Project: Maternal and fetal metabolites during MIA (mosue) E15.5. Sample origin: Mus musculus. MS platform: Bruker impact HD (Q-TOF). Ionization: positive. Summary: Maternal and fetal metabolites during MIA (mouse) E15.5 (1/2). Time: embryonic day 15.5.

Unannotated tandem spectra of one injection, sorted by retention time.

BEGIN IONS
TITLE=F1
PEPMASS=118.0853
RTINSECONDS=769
76.9332 11
118.0865 100
END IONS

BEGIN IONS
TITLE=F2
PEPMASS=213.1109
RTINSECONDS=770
84.0790 10
96.9208 9
130.0835 100
131.0908 10
146.0081 10
153.1639 7
170.1836 13
213.1133 65
END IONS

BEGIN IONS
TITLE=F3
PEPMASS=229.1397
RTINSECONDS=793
76.9316 5
118.9605 4
124.0852 6
130.0869 4
148.0852 11
162.0993 4
163.9604 12
181.9737 7
186.9800 11
189.1136 5
190.0915 4
210.1443 5
211.1281 14
229.1401 100
END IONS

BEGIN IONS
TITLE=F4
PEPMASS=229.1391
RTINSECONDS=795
88.0771 4
118.9662 9
119.9762 14
141.9846 5
145.9627 6
149.0610 4
149.0842 5
163.9649 12
167.0605 6
186.9745 5
188.9699 9
205.9929 6
211.1209 15
229.1388 100
END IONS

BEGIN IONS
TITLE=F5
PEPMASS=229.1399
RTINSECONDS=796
103.0502 5
128.9602 6
142.9852 6
144.9878 8
145.9541 6
148.0872 19
159.9661 10
163.9652 7
169.9816 10
170.0532 7
173.0975 6
186.1003 6
186.9842 8
229.1396 100
END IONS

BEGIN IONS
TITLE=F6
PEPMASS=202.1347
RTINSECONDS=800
82.9426 12
91.9600 5
118.0693 18
120.0569 100
122.0542 10
137.1163 9
161.0909 7
161.9126 6
161.9695 8
163.0826 8
177.9798 9
202.1373 63
END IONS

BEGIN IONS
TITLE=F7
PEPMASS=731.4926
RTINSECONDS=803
125.0006 4
184.0724 100
185.0768 5
545.4535 3
551.3251 2
608.4061 2
663.4567 4
685.4402 2
686.4406 42
687.4442 58
688.4437 10
728.5217 5
729.5230 2
731.4870 18
END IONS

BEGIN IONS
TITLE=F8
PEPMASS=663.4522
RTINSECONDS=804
251.0491 9
327.0778 21
383.1404 30
384.1409 7
439.2057 50
440.2074 18
495.2680 67
496.2731 16
551.3297 56
552.3352 12
607.3943 45
608.3972 23
661.4521 5
663.4556 100
END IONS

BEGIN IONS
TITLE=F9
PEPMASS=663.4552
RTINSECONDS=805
251.0433 6
327.0776 25
383.1405 37
439.2044 31
440.2054 13
495.2697 45
496.2718 7
551.3295 32
551.5746 6
552.3293 7
607.3914 34
608.3975 6
609.3998 11
663.4574 100
END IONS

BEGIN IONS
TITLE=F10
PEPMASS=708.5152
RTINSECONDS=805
184.0732 100
439.2037 20
495.2720 28
496.2692 16
551.3279 22
588.4885 10
588.5324 17
589.5349 15
607.3892 17
608.3943 16
663.4539 49
664.4592 22
706.5367 29
708.5135 52
END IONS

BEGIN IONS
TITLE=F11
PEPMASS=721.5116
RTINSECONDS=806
577.5199 19
578.5234 8
579.5260 5
589.5237 3
663.4539 7
685.2938 4
685.3566 4
685.4346 100
686.4354 10
703.4556 3
718.5278 3
718.5645 4
719.5403 5
721.5094 10
END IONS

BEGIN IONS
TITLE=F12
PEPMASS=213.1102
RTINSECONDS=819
111.1139 10
130.0865 56
131.0866 13
170.1266 6
170.1926 25
213.1115 100
END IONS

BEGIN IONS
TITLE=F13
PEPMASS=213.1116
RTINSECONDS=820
98.1054 10
130.0860 57
153.1294 8
153.1613 14
170.1876 20
171.1930 8
177.1281 8
213.1113 100
END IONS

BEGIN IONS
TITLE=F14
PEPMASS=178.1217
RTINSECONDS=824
90.9772 9
91.0522 9
133.9741 10
135.9229 11
137.0920 5
160.1168 6
161.0252 8
178.1197 100
END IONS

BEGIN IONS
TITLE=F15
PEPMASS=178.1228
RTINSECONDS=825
119.0484 100
122.0812 32
133.9760 61
135.0535 95
139.1242 59
END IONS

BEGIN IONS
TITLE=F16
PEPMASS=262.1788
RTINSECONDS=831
90.9757 8
146.0510 9
161.0993 7
163.1114 8
178.1225 6
214.0140 7
217.1542 8
220.1660 13
245.1537 10
262.1815 100
END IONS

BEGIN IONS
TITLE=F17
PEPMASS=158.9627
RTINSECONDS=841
90.9747 100
100.0363 8
115.9768 4
136.0591 9
140.1410 9
158.9611 19
END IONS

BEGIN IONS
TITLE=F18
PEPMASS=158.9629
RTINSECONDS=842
90.9745 100
141.9698 6
149.9864 7
END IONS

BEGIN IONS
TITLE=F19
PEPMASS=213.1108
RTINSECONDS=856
84.0892 9
85.1025 10
111.0358 8
128.1039 9
130.0857 100
149.9378 7
155.0613 8
170.1889 8
196.1120 7
213.1128 87
END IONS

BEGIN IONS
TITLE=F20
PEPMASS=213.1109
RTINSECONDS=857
83.0878 9
130.0835 100
131.0602 10
131.9295 8
136.0475 9
170.1871 17
171.1901 9
172.9525 4
173.0973 18
213.1080 66
END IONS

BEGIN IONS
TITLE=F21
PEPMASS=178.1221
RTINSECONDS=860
92.0537 10
111.0915 9
116.9718 8
139.0932 10
149.1015 5
153.9355 10
161.1116 6
178.1240 100
END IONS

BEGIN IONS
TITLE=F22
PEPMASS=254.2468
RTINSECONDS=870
107.9715 10
132.9906 10
135.9189 5
172.0971 12
186.9980 7
211.9436 5
212.1171 6
212.1371 5
212.2355 5
249.9647 5
254.2439 100
END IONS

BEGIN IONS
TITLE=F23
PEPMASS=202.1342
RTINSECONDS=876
120.0584 100
123.1181 4
132.9646 6
133.9863 6
134.0213 12
135.0095 10
146.0721 13
148.1039 7
159.9461 7
161.0932 5
177.0325 7
177.9550 4
177.9772 8
202.1324 75
END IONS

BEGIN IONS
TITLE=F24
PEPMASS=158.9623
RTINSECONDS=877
90.9751 100
133.9876 8
140.0660 6
158.9588 6
END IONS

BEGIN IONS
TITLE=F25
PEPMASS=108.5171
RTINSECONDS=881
96.5152 27
98.2322 13
98.5110 100
108.5188 52
END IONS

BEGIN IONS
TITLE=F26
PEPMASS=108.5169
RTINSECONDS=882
87.0057 78
98.0117 100
99.0130 56
END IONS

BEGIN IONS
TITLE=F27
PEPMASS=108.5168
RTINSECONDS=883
82.9975 6
86.0127 18
87.0034 100
88.0009 18
90.0076 15
96.0072 21
96.1244 7
98.0086 30
100.0108 13
105.0145 14
106.0154 18
107.0124 9
END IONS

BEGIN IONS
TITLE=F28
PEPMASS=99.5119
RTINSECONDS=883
74.9361 6
78.9985 10
82.9960 5
87.0038 45
88.0042 33
89.0044 4
92.9444 3
93.0001 4
95.9434 4
96.0077 31
97.0089 100
97.0734 2
97.1214 2
98.0037 17
END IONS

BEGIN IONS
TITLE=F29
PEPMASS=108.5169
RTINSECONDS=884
77.0023 11
77.9982 29
85.0064 14
86.0067 16
86.0220 11
87.0047 90
89.0100 11
94.9993 9
95.0134 14
95.0288 11
96.0088 100
96.9955 11
98.0138 50
105.0139 25
END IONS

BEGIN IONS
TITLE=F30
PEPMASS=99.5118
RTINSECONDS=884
77.9980 14
78.9989 10
87.0032 59
88.0047 22
89.0024 2
90.9465 3
96.0091 41
96.9738 3
97.0086 100
98.0066 11
END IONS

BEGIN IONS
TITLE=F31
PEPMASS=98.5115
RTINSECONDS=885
74.9353 5
78.9955 4
86.0042 8
87.0039 100
87.0926 7
88.0047 11
88.0235 5
90.9467 12
92.9476 7
92.9958 4
94.9419 3
95.0107 16
96.0086 65
97.0090 52
END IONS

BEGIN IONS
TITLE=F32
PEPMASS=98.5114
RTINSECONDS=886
77.9965 4
78.9975 6
86.0068 17
87.0028 96
88.0037 12
90.9454 6
95.0112 14
96.0086 100
97.0092 22
END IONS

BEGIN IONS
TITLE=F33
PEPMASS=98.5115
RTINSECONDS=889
77.9983 4
86.0053 15
87.0033 100
88.0049 8
89.9383 2
90.9476 8
92.9464 5
96.0085 92
96.9921 3
97.0101 21
END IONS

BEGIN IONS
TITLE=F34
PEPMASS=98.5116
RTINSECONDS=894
77.9980 12
85.9610 1
86.0032 9
86.0901 3
87.0040 100
87.1137 2
89.0001 1
90.9478 3
95.0094 3
96.0088 96
96.0543 2
97.0071 2
END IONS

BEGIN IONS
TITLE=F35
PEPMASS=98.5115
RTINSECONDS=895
77.9517 2
77.9995 9
82.9944 2
86.0058 11
87.0034 100
87.0289 2
90.9471 8
95.0118 4
96.0088 89
96.1240 2
97.0087 3
END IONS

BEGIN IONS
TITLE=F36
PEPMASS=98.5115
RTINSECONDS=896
74.9506 1
77.9984 13
82.9962 3
86.0062 8
87.0035 99
87.0904 3
87.1199 2
88.0042 1
90.9465 1
95.0131 1
96.0088 100
97.0089 1
END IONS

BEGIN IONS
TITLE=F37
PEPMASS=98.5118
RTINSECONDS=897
77.0000 1
77.9986 10
82.9965 1
86.0067 7
87.0040 100
88.0053 2
90.9472 7
95.0117 3
96.0092 50
97.0095 3
END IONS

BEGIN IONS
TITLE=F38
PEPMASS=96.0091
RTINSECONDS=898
78.0008 2
81.9381 3
81.9951 4
82.9954 4
86.0069 56
87.0039 100
87.0615 5
88.9527 6
89.9655 4
90.9485 13
96.0087 69
END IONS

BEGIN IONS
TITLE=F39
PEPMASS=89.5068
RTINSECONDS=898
77.9991 11
78.9288 1
81.9344 1
82.9971 1
86.0064 9
86.9576 2
87.0043 100
88.0027 2
END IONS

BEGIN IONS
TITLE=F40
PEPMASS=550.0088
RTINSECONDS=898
115.9603 17
133.9698 16
151.9857 3
453.9399 3
525.9930 6
526.9933 100
527.4948 19
527.9938 6
537.5049 4
537.9996 4
538.5021 91
539.0058 22
539.5018 8
540.5020 4
END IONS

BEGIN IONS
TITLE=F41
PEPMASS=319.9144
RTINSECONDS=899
180.8874 44
222.9061 24
226.8955 19
240.9105 24
249.8874 17
254.8432 37
267.8950 100
272.8586 59
272.8937 20
276.8948 20
278.8910 29
290.9090 20
295.8875 59
296.8978 72
END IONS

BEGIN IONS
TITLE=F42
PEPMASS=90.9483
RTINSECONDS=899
77.9981 8
79.0190 1
81.9381 2
82.9958 2
86.9340 1
87.0038 100
87.1019 1
87.1223 1
88.0205 1
89.0029 3
90.9468 17
END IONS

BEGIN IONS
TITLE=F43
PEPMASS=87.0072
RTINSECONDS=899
74.9356 3
77.9900 4
84.9597 10
87.0038 100
END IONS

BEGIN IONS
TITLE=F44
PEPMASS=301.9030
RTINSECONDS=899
90.9484 11
150.9666 22
177.8627 10
180.8858 16
222.8981 16
240.9113 13
253.8801 13
254.8902 15
260.8836 16
268.9092 17
276.9357 12
278.8956 30
294.9008 12
296.8965 100
END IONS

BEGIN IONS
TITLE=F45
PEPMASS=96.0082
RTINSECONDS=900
77.0014 4
77.9985 6
81.9354 3
81.9980 2
85.0091 2
86.0068 24
86.9327 2
86.9521 1
87.0038 100
88.0046 2
88.9538 6
90.9466 24
94.0636 2
96.0091 67
END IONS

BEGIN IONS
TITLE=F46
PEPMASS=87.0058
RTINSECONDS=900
74.9359 2
77.9997 17
82.9942 3
84.9585 17
85.0833 2
87.0041 100
END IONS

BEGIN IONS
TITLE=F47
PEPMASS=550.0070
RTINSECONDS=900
113.9645 3
115.9577 14
133.9696 16
229.9216 4
246.9181 4
247.9313 8
248.9169 3
321.9227 4
517.9908 4
525.9977 7
526.9914 100
527.4930 18
527.9962 6
536.9972 5
END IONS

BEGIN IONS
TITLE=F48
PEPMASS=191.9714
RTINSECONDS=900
90.9466 47
100.9446 24
121.9660 25
131.9745 60
132.9564 75
148.9728 30
150.9360 25
150.9667 46
153.9768 25
155.9730 21
164.9845 100
167.9597 25
190.1133 22
191.9745 38
END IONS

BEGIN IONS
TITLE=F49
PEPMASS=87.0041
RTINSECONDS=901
77.9993 16
82.0537 1
82.9968 1
84.9600 6
85.0588 1
87.0039 100
END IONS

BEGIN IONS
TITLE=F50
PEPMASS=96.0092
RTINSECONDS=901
77.9991 9
81.9377 3
82.9944 4
85.0048 6
86.0063 49
87.0036 100
87.0255 2
88.9530 2
89.9663 4
90.9491 40
92.0050 4
96.0089 83
END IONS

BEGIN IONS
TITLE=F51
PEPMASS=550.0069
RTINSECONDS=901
74.9321 6
90.9471 3
115.9587 16
117.9576 3
133.9686 12
525.9946 6
526.9935 100
527.4930 25
527.9933 7
537.5076 6
538.5001 93
539.0030 28
539.5036 7
540.5010 4
END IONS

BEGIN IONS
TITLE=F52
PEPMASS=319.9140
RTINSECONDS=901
163.8854 28
177.8631 31
180.8889 39
190.8814 31
204.8885 28
233.8823 28
249.8886 44
267.8951 99
272.8497 28
278.8891 39
295.8967 96
296.8670 40
296.8981 100
297.8903 31
END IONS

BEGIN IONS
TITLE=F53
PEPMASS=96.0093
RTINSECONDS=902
77.0023 3
77.9983 7
83.0376 3
84.0797 2
84.9471 2
85.0049 1
86.0065 28
87.0042 100
87.1010 2
90.9494 3
91.9894 2
94.0112 2
94.0646 1
96.0095 61
END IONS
